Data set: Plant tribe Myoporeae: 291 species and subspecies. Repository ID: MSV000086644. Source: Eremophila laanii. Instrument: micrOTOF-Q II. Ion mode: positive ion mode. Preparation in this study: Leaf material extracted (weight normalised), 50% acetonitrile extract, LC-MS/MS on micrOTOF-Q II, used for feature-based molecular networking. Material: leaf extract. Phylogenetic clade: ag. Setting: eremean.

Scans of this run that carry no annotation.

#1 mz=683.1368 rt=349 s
strong (>30%): 331.0808
medium (5-30%): 332.0843 507.0911
weak (<5%): 399.6974 508.1292

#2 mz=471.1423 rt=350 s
strong (>30%): 85.0286 163.0386
medium (5-30%): 71.0486 129.0542 147.0663 164.0433 181.0460 325.0940
weak (<5%): 97.0299 111.0389 127.0394 165.0534 273.0786 307.0841

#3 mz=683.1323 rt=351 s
strong (>30%): 331.0820
medium (5-30%): 332.0836 507.1141
weak (<5%): 333.0822 508.1260

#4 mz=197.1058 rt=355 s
strong (>30%): 91.0546 105.0690 107.0850 133.1010
medium (5-30%): 67.0540 77.0560 79.0554 81.0684 93.0698 106.0703 108.0880 109.0643 109.1023 111.0822 119.0816 123.0420 131.0851 134.1021 135.1148 161.0966 179.1056 180.1094

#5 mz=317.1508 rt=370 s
strong (>30%): 83.0487
medium (5-30%): 84.0521 85.0643 97.0271 141.0531 155.0735 165.0574 183.0660
weak (<5%): 81.0695 109.0651 113.0667 135.0911 137.0652 161.0682 163.0724 164.0826 201.0864 281.1548 302.0446

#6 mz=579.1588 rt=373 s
strong (>30%): 271.0598 433.1107
medium (5-30%): 71.0510 85.0293 129.0570 207.0854 272.0627 273.0749 434.1138
weak (<5%): 341.1069

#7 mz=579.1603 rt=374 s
strong (>30%): 271.0598 433.1098
medium (5-30%): 85.0295 177.0504 177.0749 272.0629 273.0786 434.1128 435.1067
weak (<5%): 129.0544 147.0666 452.1484

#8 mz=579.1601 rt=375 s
strong (>30%): 271.0600 433.1155
medium (5-30%): 85.0288 129.0498 178.0536 272.0696 273.0722 434.1240
weak (<5%): 71.0501 177.0498 340.1057 433.2976 562.7338

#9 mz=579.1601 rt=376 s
strong (>30%): 271.0600
medium (5-30%): 85.0268 272.0603 273.0719 433.1194 434.1170
weak (<5%): 71.0696 129.0555 147.0712 177.0722 239.1844 434.1743

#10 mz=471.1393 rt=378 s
strong (>30%): 163.0383
medium (5-30%): 71.0488 85.0278 129.0533 164.0421 325.0938
weak (<5%): 83.0479 103.0386 117.0305 135.0461 145.0309 146.0758 158.9513 165.0510 177.0555 181.0510 273.0749 419.4726 436.1127

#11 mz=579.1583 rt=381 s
strong (>30%): 271.0610 433.1153
medium (5-30%): 85.0292 129.0516 272.0635 434.1195
weak (<5%): 71.0508 434.1857 435.1248

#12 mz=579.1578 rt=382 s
strong (>30%): 271.0620 433.1179
medium (5-30%): 272.0649 434.1195
weak (<5%): 71.0516 85.0286 129.0555 273.0603 434.2086

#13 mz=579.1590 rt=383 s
strong (>30%): 271.0607 433.1121
medium (5-30%): 71.0469 272.0650 434.1218
weak (<5%): 85.0309 129.0559 147.0629 385.1788

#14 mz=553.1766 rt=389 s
strong (>30%): 177.0534
medium (5-30%): 178.0565 179.0692 321.1009 339.1082
weak (<5%): 117.0350 187.0856 197.0805 205.1314 323.0865 326.2018 340.1464 497.1724

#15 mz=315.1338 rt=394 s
strong (>30%): 83.0483
medium (5-30%): 71.0524 77.0344 84.0541 93.0319 95.0112 97.0267 97.0656 101.0617 111.0444 121.0480 125.0576 135.0556 153.0561 154.0587 155.0664 156.0753 165.0664 171.0687 181.0494 199.0641 217.0763

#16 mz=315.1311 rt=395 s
strong (>30%): 83.0492 155.0713
medium (5-30%): 69.0777 81.0702 84.0511 85.0285 93.0309 95.0487 97.0304 97.0644 111.0428 125.0598 139.0449 153.0566 156.0714 161.0532 171.0643 181.0476 199.0606 217.0731

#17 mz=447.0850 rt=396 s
strong (>30%): 167.0709 271.0590 287.0531
medium (5-30%): 83.0511 85.0256 127.0346 142.0686 149.0634 185.0791 272.0625 273.0701 286.0762 288.0565
weak (<5%): 147.0736 250.1631

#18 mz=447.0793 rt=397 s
strong (>30%): 271.0583 287.0536
medium (5-30%): 83.0515 167.0726 185.0824 272.0643 287.1125
weak (<5%): 84.0549 125.0492 149.0654 273.0991 287.1511 288.0605 294.1620

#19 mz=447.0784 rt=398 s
strong (>30%): 271.0587 287.0552
medium (5-30%): 167.0703 168.0727 272.0627
weak (<5%): 83.0508 85.0331 93.0671 107.0568 123.0453 139.0648 185.0838 186.0825 233.1973 273.0645

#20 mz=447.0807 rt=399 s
strong (>30%): 271.0608
medium (5-30%): 167.0723 272.0672 287.0514
weak (<5%): 83.0510 107.0481 121.0596 145.0460 149.0567 185.0797 251.1641 271.1950 272.1541 273.0764 283.1958 447.0841

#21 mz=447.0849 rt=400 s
strong (>30%): 271.0600
medium (5-30%): 167.0701 272.0620 287.0555
weak (<5%): 77.0390 83.0546 93.0682 107.0482 107.0723 133.1045 185.0804 192.1330 283.1613

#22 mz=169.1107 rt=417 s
strong (>30%): 69.0709 81.0695 109.0668 109.0989 123.1149
medium (5-30%): 59.0538 67.0548 69.0299 77.0389 79.0529 91.0541 92.0590 93.0695 95.0501 95.0827 97.0728 105.0679 107.0887 111.1220 123.0806 133.1029 151.1127

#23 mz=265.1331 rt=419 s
strong (>30%): 83.0487 95.0122
medium (5-30%): 59.0551 84.0523 93.0690 105.0272 121.0671 129.0751 130.0799 145.0635 147.0795 165.0893 167.0977 173.0636 191.0635
weak (<5%): 174.0604

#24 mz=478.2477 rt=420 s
strong (>30%): 301.0718
medium (5-30%): 177.1621 195.1756 302.0757
weak (<5%): 85.0280 87.0039 95.0841 99.0833 105.0214 107.0877 121.1002 127.0364 135.1168 145.0483 163.0365 178.1723 213.1834 231.0526 249.0756 267.0800 303.0752

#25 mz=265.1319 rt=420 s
strong (>30%): 83.0492 95.0124
medium (5-30%): 84.0524 96.0172 145.0654 147.0774 165.0879 173.0592
weak (<5%): 59.0479 79.0538 81.0375 95.1097 105.0335 119.0886 148.0998 149.0534 163.0726 165.1286 166.0897 174.0655 177.0769 191.0668

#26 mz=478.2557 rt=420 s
strong (>30%): 177.1624 301.0693
medium (5-30%): 97.0302 127.0385 145.0490 178.1703 195.1760 213.1877 302.0728
weak (<5%): 85.0303 95.0855 99.0783 105.0210 109.0279 121.1041 133.0983 175.1543 179.0914 197.0807 231.0594 267.0837 303.0905

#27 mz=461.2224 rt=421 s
strong (>30%): 177.1651 195.1715
medium (5-30%): 69.0290 83.0475 85.0269 85.0642 95.0845 97.0272 99.0804 105.0187 107.0823 109.1381 121.1023 125.0954 127.0403 145.0489 178.1638 196.1769 213.1854 231.0499 249.0607 313.1217

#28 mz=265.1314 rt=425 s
strong (>30%): 83.0488 95.0133
medium (5-30%): 84.0522 117.0698 119.0906 145.0638 147.0793 165.0904 173.0635
weak (<5%): 59.0478 91.0546 95.0473 96.0186 105.0716 163.0793 174.0609

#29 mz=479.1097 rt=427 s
strong (>30%): 177.1622 317.0681
medium (5-30%): 95.0887 99.0818 107.0872 111.0832 121.0994 123.1184 145.0547 178.1726 195.1695 196.1808 213.1853 301.0700 302.0871 303.0678 318.0768 319.0806 349.1366
weak (<5%): 100.0745 109.0313 119.0872

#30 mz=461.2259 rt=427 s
strong (>30%): 177.1628 195.1757
medium (5-30%): 69.0752 81.0697 83.0886 85.0276 95.0838 99.0755 105.0787 107.0870 121.1030 125.0917 125.1205 127.0364 135.1209 145.0438 147.0525 178.1664 213.1875
weak (<5%): 97.1012 112.0833 287.0783

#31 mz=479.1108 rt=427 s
strong (>30%): 177.1626 317.0668
medium (5-30%): 95.0856 121.1046 127.0382 163.0459 178.1670 195.1755 301.0780 301.1312 302.0730 318.0654
weak (<5%): 81.0698 83.0469 99.0758 107.0843

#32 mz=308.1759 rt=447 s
strong (>30%): 83.0485
medium (5-30%): 84.0507 105.0680 192.1049 208.1270
weak (<5%): 81.0690 121.0993 146.0963 152.0731 164.1024 164.1287 168.1061 182.1083 190.1217 208.1626 209.1321 210.1094 210.1519 211.1149

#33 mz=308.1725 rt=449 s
strong (>30%): 83.0492
medium (5-30%): 84.0511 105.0691 192.1003 193.1227 208.1342 210.1133 210.1623
weak (<5%): 146.0966 150.1116 152.0699 164.1089 180.1483 206.1256

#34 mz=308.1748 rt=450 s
strong (>30%): 83.0495
medium (5-30%): 81.0694 83.0843 84.0559 105.0712 126.0506 147.0347 152.0771 164.1066 167.1044 168.1010 177.1222 192.1020 208.1323 210.1132
weak (<5%): 146.0959 169.1472 182.1168 190.1232 211.1115

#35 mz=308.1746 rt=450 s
strong (>30%): 83.0488
medium (5-30%): 69.0460 105.0727 138.0903 145.0700 152.0704 168.1039 174.0897 185.1077 190.1226 192.0992 208.1348 210.1087 211.1169 234.1059
weak (<5%): 82.0641 84.0510 93.0702 124.0766 126.0662 128.0699 210.1604

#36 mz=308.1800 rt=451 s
strong (>30%): 83.0487 210.1114
medium (5-30%): 84.0498 126.0535 150.0926 152.0710 168.1063 192.1031 208.1356 211.1146
weak (<5%): 67.0570 109.0623 163.1127 164.1086 180.1360 190.1251 207.1338 214.0711 216.1003 217.1615 234.1091

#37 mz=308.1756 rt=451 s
strong (>30%): 83.0488 210.1121
medium (5-30%): 84.0520 126.0541 152.0707 169.1010 174.0920 190.1246 192.1009 208.1319 211.1157 216.1069
weak (<5%): 81.0714 105.0697 110.0595 128.0697 132.0655 140.0829 145.0945 149.0860 154.0820 206.1131

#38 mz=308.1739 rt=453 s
strong (>30%): 83.0489 210.1123
medium (5-30%): 84.0530 126.0538 140.0707 152.0671 168.1025 190.1206 192.1027 206.1224 208.1351 211.1139 216.1033 234.1143
weak (<5%): 81.0732 121.1025 128.0708 153.0683 163.1086 174.1005 193.1038 262.1686

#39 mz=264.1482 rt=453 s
strong (>30%): 83.0482
medium (5-30%): 79.0543 82.0322 84.0547 120.0766 148.0749
weak (<5%): 71.0439 93.0738 95.0095 95.0454 105.0675 124.0832 161.1299 174.0594

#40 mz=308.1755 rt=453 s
strong (>30%): 83.0481 208.1315 210.1122
medium (5-30%): 81.0704 84.0526 126.0556 148.0749 152.0665 163.1100 168.1030 190.1200 192.1045 206.1186 211.1167 216.0996 234.1106
weak (<5%): 107.0478 124.0749 128.0704 140.0717 174.0912 290.1674

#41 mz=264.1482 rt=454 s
strong (>30%): 83.0498
medium (5-30%): 79.0554 93.0695 105.0685 120.0804 120.1110 148.0742 149.0816 166.0820 210.1350
weak (<5%): 84.0515 95.0509 95.0848 104.9450 111.0842 123.1108 133.1109 164.1024

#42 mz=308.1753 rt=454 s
strong (>30%): 83.0493 210.1127
medium (5-30%): 81.0703 126.0538 152.0695 163.1130 168.1033 174.0892 190.1244 192.1052 206.1203 208.1344 211.1146 216.1008
weak (<5%): 84.0521 110.0601 121.1019 128.0713 140.0696 145.0957 148.0773 234.1109

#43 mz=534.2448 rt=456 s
strong (>30%): 233.1550 251.1633
medium (5-30%): 153.0852 177.0943 234.1635 240.7801 251.2410 252.1702
weak (<5%): 376.0910

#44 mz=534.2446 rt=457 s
strong (>30%): 233.1546 251.1643
medium (5-30%): 191.1049 234.1535 252.1702
weak (<5%): 105.0100 123.1224 127.0345 145.1097 151.0735 269.1926

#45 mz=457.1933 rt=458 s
strong (>30%): 191.1419
medium (5-30%): 85.0268 107.0837 121.0653 121.1011 127.0442 145.0477 147.1156 150.1048 159.0262 173.1299 192.1494 209.1507 211.1734
weak (<5%): 124.0894 193.1623

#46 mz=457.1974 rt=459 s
strong (>30%): 191.1428
medium (5-30%): 69.0708 107.0845 111.0827 127.0394 135.0786 147.1162 149.1343 173.1309 192.1463 193.1521 211.1720
weak (<5%): 137.0934 192.1996 194.1548 212.1712 231.0533

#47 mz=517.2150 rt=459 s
strong (>30%): 233.1544 251.1654
medium (5-30%): 95.0838 99.0506 127.0410 177.0991 234.1572 252.1657

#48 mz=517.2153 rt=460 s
strong (>30%): 233.1566 251.1636
medium (5-30%): 83.0474 177.0919 178.1587 234.1552 252.1722
weak (<5%): 71.0473 105.0697 123.1133 133.0989 178.1034

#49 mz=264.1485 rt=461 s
strong (>30%): 83.0493 124.0760 166.0859
medium (5-30%): 81.0701 82.0268 84.0524 108.0434 148.0780 162.0885 164.1095 167.0929 190.0852
weak (<5%): 95.0121 96.0459 110.0589 121.1035 125.0797 131.0859 138.0894 145.0945 149.0798 163.1642

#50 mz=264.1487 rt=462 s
strong (>30%): 83.0488 124.0752 166.0866
medium (5-30%): 82.0276 108.0447 148.0757 162.0878 164.1098
weak (<5%): 81.0719 84.0499 95.0883 96.0443 110.0618 117.0682 120.0835 121.1009 138.0885 145.0639 149.0807 167.0973 190.0957

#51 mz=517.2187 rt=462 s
strong (>30%): 233.1537 251.1636
medium (5-30%): 177.0943 234.1578 252.1688
weak (<5%): 81.0733 83.0488 127.0385 149.1032 153.0894 178.0908 181.1235 191.1108 215.1380 253.1628 253.2006 428.7488

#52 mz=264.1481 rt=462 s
strong (>30%): 83.0491 148.0741 166.0852
medium (5-30%): 81.0706 82.0281 108.0456 124.0755 162.0912 164.1061
weak (<5%): 80.0511 84.0521 95.0491 96.0428 107.0425 120.0777 121.1013 136.1134 138.0922 149.0786 163.1162 167.0921 190.0882

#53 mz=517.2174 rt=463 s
strong (>30%): 233.1550 251.1647
medium (5-30%): 71.0495 177.0890 234.1571 252.1693
weak (<5%): 81.0703 85.0258 95.0911 128.0457 139.0758 153.0899 167.0682 181.1225 191.1043 235.1565 253.1624

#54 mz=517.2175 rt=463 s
strong (>30%): 233.1536 251.1653
medium (5-30%): 177.0923 234.1595 252.1680
weak (<5%): 71.0508 81.0697 153.0864 181.1216 215.1412

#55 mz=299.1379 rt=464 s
strong (>30%): 83.0491
medium (5-30%): 97.0632 125.0593 141.0539 165.0565 201.0758
weak (<5%): 81.0679 84.0558 95.0501 107.0893 109.0627 121.0671 123.0410 125.0967 135.0759 137.0605 155.0665 166.0633 183.0638 184.0724

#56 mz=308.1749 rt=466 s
strong (>30%): 83.0491 192.1022 210.1111
medium (5-30%): 81.0711 124.0747 126.0529 152.0723 168.1051 174.0892 193.1037 208.1306 208.1651 211.1151
weak (<5%): 56.9735 98.0644 103.0698 106.0741 119.0800 123.0670 148.0693 153.0729 182.1183

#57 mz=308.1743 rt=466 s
strong (>30%): 83.0489 192.1030 210.1109
medium (5-30%): 81.0683 84.0531 106.0718 126.0600 138.0825 148.0748 152.0708 164.1043 168.1018 174.0910 190.1225 193.1012 208.1352 211.1208
weak (<5%): 70.0280 128.0678 135.0879 182.1222 209.1233

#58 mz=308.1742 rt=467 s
strong (>30%): 83.0496 210.1124
medium (5-30%): 81.0705 84.0509 105.0765 126.0556 150.0902 152.0659 168.1009 174.0903 182.1163 192.1017 193.0996 208.1357 211.1122
weak (<5%): 62.0554 107.0835 120.1036 124.0736 128.0720 135.9342 169.1062

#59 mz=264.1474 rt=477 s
strong (>30%): 83.0483 124.0764 148.0745 166.0851
medium (5-30%): 81.0711 82.0288 84.0572 93.0730 95.0118 96.0201 105.0717 108.0430 123.0646 134.0976 145.0681 155.0747 162.0901 164.1126 171.1229 173.0546 205.1214

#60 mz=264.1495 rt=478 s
strong (>30%): 83.0497 124.0768 148.0756 166.0851
medium (5-30%): 82.0277 96.0415 96.0812 108.0414 117.0679 125.0812 149.0840 164.1055 165.1109 167.0911
weak (<5%): 95.0147 135.0834

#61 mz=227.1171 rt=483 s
strong (>30%): 83.0489
medium (5-30%): 84.0532 101.0602 129.0521
weak (<5%): 83.1005 130.0558 163.9693

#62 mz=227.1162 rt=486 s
strong (>30%): 83.0490 101.0596
medium (5-30%): 84.0534 129.0538
weak (<5%): 102.0627

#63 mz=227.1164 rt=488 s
strong (>30%): 83.0491 101.0592
medium (5-30%): 84.0523 129.0544
weak (<5%): 130.0635
